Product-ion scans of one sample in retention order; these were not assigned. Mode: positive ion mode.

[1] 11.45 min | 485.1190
[207.0314,25]
[208.0339,24]
[209.0259,25]
[211.0244,16]
[223.0655,69]
[224.0616,23]
[225.0444,72]
[226.0441,67]
[227.0421,100]
[227.2006,16]
[229.0241,16]
[281.0508,22]
[282.0544,31]
[283.0453,57]
[285.0368,30]
[287.0044,16]
[299.0586,53]
[300.0626,40]
[301.0570,100]
[302.0686,16]
[355.0733,18]
[357.0751,17]

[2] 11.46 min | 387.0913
[105.0710,11]
[118.9974,14]
[137.1298,11]
[165.1329,18]
[173.1305,13]
[184.0336,21]
[207.0374,14]
[223.0654,14]
[225.0412,59]
[229.0998,20]
[245.0374,13]
[260.0643,10]
[261.0684,35]
[262.0807,51]
[281.0554,19]
[285.0038,9]
[290.2424,10]
[299.0544,10]
[370.0870,100]
[371.0867,19]
[372.0775,11]
[385.2600,18]

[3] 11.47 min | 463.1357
[149.0439,6]
[193.0157,7]
[207.0306,40]
[208.0328,8]
[209.0255,5]
[211.0275,11]
[223.0643,55]
[224.0604,13]
[225.0419,96]
[226.0438,14]
[227.0220,19]
[265.0121,5]
[267.0000,10]
[267.9962,5]
[281.0500,54]
[282.0478,11]
[283.0320,10]
[285.0092,10]
[299.0607,100]
[300.0627,19]
[301.0600,10]
[355.0690,13]

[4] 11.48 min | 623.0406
[269.9350,5]
[287.9479,4]
[289.9388,5]
[321.2339,6]
[329.9538,5]
[331.9557,7]
[333.9485,5]
[351.9589,6]
[373.9599,6]
[393.9702,20]
[413.9763,16]
[415.9709,14]
[455.9842,20]
[457.9770,5]
[475.9939,15]
[477.9895,33]
[478.9867,5]
[540.0053,89]
[541.0062,13]
[558.0178,27]
[621.1439,7]
[623.0317,100]

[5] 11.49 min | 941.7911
[117.0921,2]
[245.2240,2]
[255.0144,2]
[263.2354,2]
[299.0652,2]
[321.2320,4]
[341.3031,2]
[355.0657,2]
[479.4046,2]
[603.5519,2]
[604.5478,3]
[621.5486,2]
[622.5553,4]
[623.5562,5]
[627.4054,2]
[636.5289,2]
[643.5358,6]
[644.5281,4]
[657.5046,6]
[658.4996,2]
[939.7593,4]
[941.7828,100]

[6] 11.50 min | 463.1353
[149.0445,9]
[193.0174,9]
[207.0302,32]
[208.0337,9]
[209.0133,9]
[211.0282,9]
[223.0626,55]
[224.0642,9]
[225.0426,86]
[226.0435,15]
[227.0235,17]
[266.9978,11]
[281.0518,54]
[282.0497,13]
[283.0357,9]
[285.0094,18]
[286.0118,7]
[297.0820,7]
[299.0609,100]
[300.0639,20]
[301.0567,13]
[355.0713,12]

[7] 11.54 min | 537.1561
[207.0355,19]
[223.0632,41]
[224.0665,15]
[225.0418,42]
[226.0416,21]
[256.2621,24]
[267.0006,61]
[267.0324,37]
[268.0334,15]
[281.0492,30]
[282.2834,17]
[283.0282,45]
[285.0111,60]
[286.0058,23]
[287.0034,20]
[299.0614,69]
[311.2965,18]
[355.0648,100]
[356.0686,36]
[359.0312,14]
[371.1019,14]
[461.2769,18]

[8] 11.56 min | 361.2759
[105.0702,5]
[107.0352,5]
[132.0822,9]
[142.0401,5]
[149.0600,5]
[161.1180,6]
[185.1299,5]
[208.0897,5]
[218.0761,5]
[231.9739,5]
[234.2199,5]
[241.2557,6]
[245.1861,5]
[263.1709,5]
[263.2348,6]
[268.9993,5]
[282.1444,5]
[293.2744,6]
[314.1512,6]
[344.3109,7]
[359.2371,12]
[361.2705,100]

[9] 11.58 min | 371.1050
[95.0859,35]
[105.0673,16]
[109.1023,25]
[119.0830,30]
[121.0998,29]
[135.1157,33]
[137.1319,22]
[141.1248,17]
[147.1139,29]
[161.1310,31]
[265.0176,22]
[266.9958,74]
[268.0028,38]
[268.9941,30]
[281.0517,38]
[282.0536,19]
[285.0096,100]
[286.0076,25]
[287.0098,27]
[299.0630,34]
[319.2964,22]
[368.4246,17]

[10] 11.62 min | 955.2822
[103.0753,13]
[147.0992,7]
[554.0082,100]
[555.0090,12]
[556.0094,4]
[617.5178,2]
[621.5450,5]
[642.0618,5]
[686.0930,3]
[955.2686,17]

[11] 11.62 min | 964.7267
[115.0760,49]
[117.0928,85]
[118.0942,16]
[133.0858,15]
[136.0802,16]
[175.1358,69]
[217.0704,16]
[233.1727,45]
[311.3112,17]
[349.2554,20]
[430.0893,17]
[621.5637,19]
[662.5359,19]
[674.5087,18]
[744.5811,18]
[843.1704,19]
[960.2135,100]
[960.7889,71]
[961.2343,78]
[961.7931,76]
[962.2262,50]
[962.8096,40]

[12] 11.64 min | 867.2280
[103.0736,6]
[147.1006,7]
[554.0076,100]
[555.0114,13]
[555.9988,4]
[642.0623,2]
[850.1908,3]
[867.2190,14]

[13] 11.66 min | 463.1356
[149.0428,8]
[167.0547,7]
[193.0140,4]
[207.0305,39]
[208.0332,6]
[209.0092,6]
[211.0279,7]
[223.0633,71]
[224.0619,13]
[225.0424,100]
[226.0441,19]
[227.0244,12]
[265.0180,5]
[266.9980,12]
[281.0491,64]
[282.0490,14]
[283.0418,11]
[285.0091,17]
[299.0605,100]
[300.0608,25]
[301.0577,10]
[355.0681,9]

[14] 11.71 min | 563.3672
[101.0708,9]
[173.1264,15]
[183.1088,6]
[195.0741,7]
[201.1226,17]
[212.1028,38]
[219.1325,17]
[238.2157,7]
[256.2265,100]
[257.2298,19]
[284.2211,25]
[288.1584,9]
[294.1430,7]
[296.1982,7]
[311.1717,22]
[401.2399,10]
[412.2769,6]
[419.2541,7]
[495.3204,17]
[512.2804,6]
[561.1270,6]
[561.3942,6]

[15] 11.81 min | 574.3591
[173.1275,6]
[201.1267,5]
[212.1025,7]
[219.1359,4]
[238.2156,7]
[256.2266,100]
[257.2307,18]
[284.2202,32]
[285.2236,3]
[332.2250,4]
[351.0486,8]
[352.0518,4]
[393.1058,5]
[424.2316,5]
[425.0720,9]
[432.7377,7]
[441.2348,4]
[443.2459,3]
[489.2785,3]
[500.0973,5]
[514.3148,3]
[537.3242,4]

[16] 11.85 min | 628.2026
[149.0432,7]
[207.0308,8]
[223.0630,56]
[224.0647,10]
[225.0413,28]
[266.9989,22]
[281.0502,28]
[282.0512,7]
[285.0087,37]
[286.0099,10]
[299.0587,51]
[300.0620,13]
[301.0584,7]
[341.0184,15]
[342.0171,6]
[355.0692,100]
[356.0686,44]
[357.0679,17]
[359.0286,22]
[360.0323,8]
[371.0988,23]
[429.0880,6]

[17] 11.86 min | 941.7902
[245.2266,2]
[264.2448,2]
[281.2444,1]
[321.2354,4]
[342.3103,2]
[355.0634,1]
[479.4069,2]
[496.3940,1]
[603.5333,2]
[604.5345,3]
[618.5223,4]
[621.5397,3]
[622.5514,5]
[623.5564,1]
[635.5249,1]
[636.5308,2]
[643.5249,6]
[644.5407,3]
[657.5078,5]
[658.5062,2]
[891.5760,1]
[941.7797,100]

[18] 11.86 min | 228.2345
[102.0880,7]
[116.1072,6]
[133.0733,6]
[142.0815,5]
[144.1415,6]
[148.0812,5]
[168.0893,7]
[178.1699,6]
[186.1130,7]
[196.1126,9]
[199.1036,5]
[211.1395,7]
[212.0153,6]
[228.2321,100]

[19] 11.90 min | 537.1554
[223.0617,36]
[224.0657,13]
[225.0411,43]
[227.0181,13]
[266.9999,58]
[267.0316,22]
[281.0489,35]
[282.2789,63]
[283.0280,41]
[283.2822,17]
[284.0316,24]
[285.0087,71]
[285.0462,39]
[287.0069,18]
[299.0588,54]
[299.3051,11]
[300.0631,17]
[341.0220,12]
[355.0692,100]
[356.0741,28]
[461.2799,28]
[485.3044,13]

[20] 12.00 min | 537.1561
[207.0309,13]
[223.0649,36]
[224.0694,12]
[225.0437,46]
[266.9991,34]
[267.0312,20]
[267.9966,8]
[281.0505,45]
[282.2762,74]
[283.0319,31]
[284.0273,9]
[285.0087,57]
[285.0461,38]
[286.0477,8]
[299.0596,37]
[300.0612,9]
[301.0659,13]
[355.0715,100]
[356.0733,30]
[357.0658,9]
[371.1010,11]
[461.2751,18]

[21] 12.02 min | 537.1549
[207.0313,13]
[223.0627,41]
[224.0600,14]
[225.0444,48]
[226.0454,16]
[267.0001,57]
[267.0350,29]
[281.0488,36]
[282.2762,32]
[283.0326,44]
[283.2822,12]
[284.0297,11]
[285.0137,42]
[285.0458,33]
[286.0504,12]
[299.0600,61]
[300.0627,16]
[301.0536,12]
[355.0681,100]
[356.0724,48]
[357.0688,18]
[371.0977,16]

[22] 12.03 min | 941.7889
[246.2302,2]
[263.2382,1]
[321.2407,5]
[355.0650,2]
[355.2914,2]
[603.5336,2]
[604.5394,5]
[605.5522,2]
[617.5199,2]
[618.5140,1]
[619.5221,2]
[621.5442,4]
[622.5489,5]
[623.5649,2]
[624.5522,2]
[635.5187,1]
[636.5372,2]
[643.5211,7]
[644.5382,4]
[657.5031,3]
[658.5179,3]
[941.7794,100]

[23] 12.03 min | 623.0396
[269.9336,6]
[287.9473,7]
[289.9453,5]
[290.9207,6]
[331.9544,11]
[351.9599,5]
[373.9625,8]
[393.9676,16]
[413.9765,12]
[415.9728,15]
[455.9877,18]
[457.9828,7]
[475.9904,29]
[477.9917,33]
[478.9865,6]
[540.0062,100]
[541.0051,10]
[558.0175,32]
[559.0218,5]
[619.4399,11]
[620.4493,10]
[621.4546,6]

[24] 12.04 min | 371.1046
[133.0145,4]
[149.0441,7]
[151.0231,5]
[203.1889,4]
[250.9621,8]
[251.9733,4]
[265.0253,10]
[266.9985,84]
[268.0040,16]
[268.9782,17]
[269.9799,6]
[281.0487,23]
[282.0617,7]
[283.0482,7]
[285.0092,100]
[286.0144,18]
[287.0070,9]
[299.0593,37]
[300.0628,13]
[355.0684,10]
[368.4261,6]
[369.4317,7]

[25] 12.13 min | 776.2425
[167.0545,17]
[223.0638,43]
[224.0588,10]
[225.0414,19]
[254.9605,10]
[266.9998,15]
[270.9975,9]
[281.0486,28]
[285.0087,27]
[299.0603,59]
[300.0593,11]
[341.0153,28]
[343.0080,9]
[355.0678,100]
[356.0699,42]
[357.0671,20]
[359.0270,31]
[371.1014,29]
[429.0919,24]
[430.0879,11]
[431.0854,10]
[445.1211,9]

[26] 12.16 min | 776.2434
[223.0626,38]
[224.0607,12]
[225.0411,16]
[254.9648,8]
[266.9927,11]
[281.0494,20]
[285.0095,18]
[299.0617,43]
[300.0661,15]
[341.0175,14]
[342.0244,8]
[355.0697,100]
[356.0710,26]
[357.0680,18]
[359.0285,33]
[360.0302,10]
[361.0198,7]
[371.1002,34]
[372.0988,9]
[399.2185,9]
[429.0853,25]
[430.0947,7]

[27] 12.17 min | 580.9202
[113.0493,21]
[117.0883,100]
[157.1102,17]
[167.0544,22]
[175.1328,75]
[215.1534,17]
[233.1751,76]
[281.1337,18]
[351.0562,31]
[353.0545,34]
[427.0591,23]
[429.0612,25]
[445.2835,22]
[447.2979,19]
[474.9938,18]
[503.0930,17]
[509.2435,17]
[563.3837,22]
[577.4232,26]
[578.3266,59]
[579.3234,45]
[579.4183,17]

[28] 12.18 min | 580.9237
[115.0742,32]
[117.0907,100]
[167.0594,16]
[175.1334,92]
[231.1285,17]
[233.1747,54]
[234.1780,19]
[255.1568,25]
[331.1973,19]
[349.2596,16]
[351.0539,18]
[353.0558,29]
[389.2511,25]
[395.1065,20]
[427.0729,39]
[429.2885,31]
[447.2963,15]
[545.3577,15]
[577.4218,22]
[578.3208,16]
[579.2740,27]
[579.3396,26]

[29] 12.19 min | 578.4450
[117.0882,36]
[123.1169,10]
[175.1310,43]
[233.1746,33]
[291.2190,13]
[313.1933,13]
[351.0543,52]
[352.0573,22]
[353.0515,15]
[393.1036,16]
[394.1130,12]
[407.3052,10]
[425.0758,25]
[426.0872,19]
[446.2860,8]
[487.3365,17]
[499.0907,17]
[500.0936,9]
[503.3242,10]
[575.4114,100]
[576.4168,50]
[578.4511,8]

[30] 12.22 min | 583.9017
[175.1335,2]
[255.1560,3]
[257.2343,2]
[291.2236,3]
[305.2511,1]
[315.1826,2]
[331.2086,3]
[389.2610,1]
[429.2725,3]
[430.2906,1]
[448.2879,1]
[506.3361,2]
[545.3723,1]
[553.3240,1]
[558.0204,2]
[581.1317,17]
[581.3694,7]
[582.0123,2]
[582.1393,6]
[582.3746,5]
[583.8944,100]

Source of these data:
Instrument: maXis
Run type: standard
Material: viscosin
Dataset: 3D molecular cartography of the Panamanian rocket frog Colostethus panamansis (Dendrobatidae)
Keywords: Colostethus panamansis, 3D molecular cartography, skin-associated bacteria
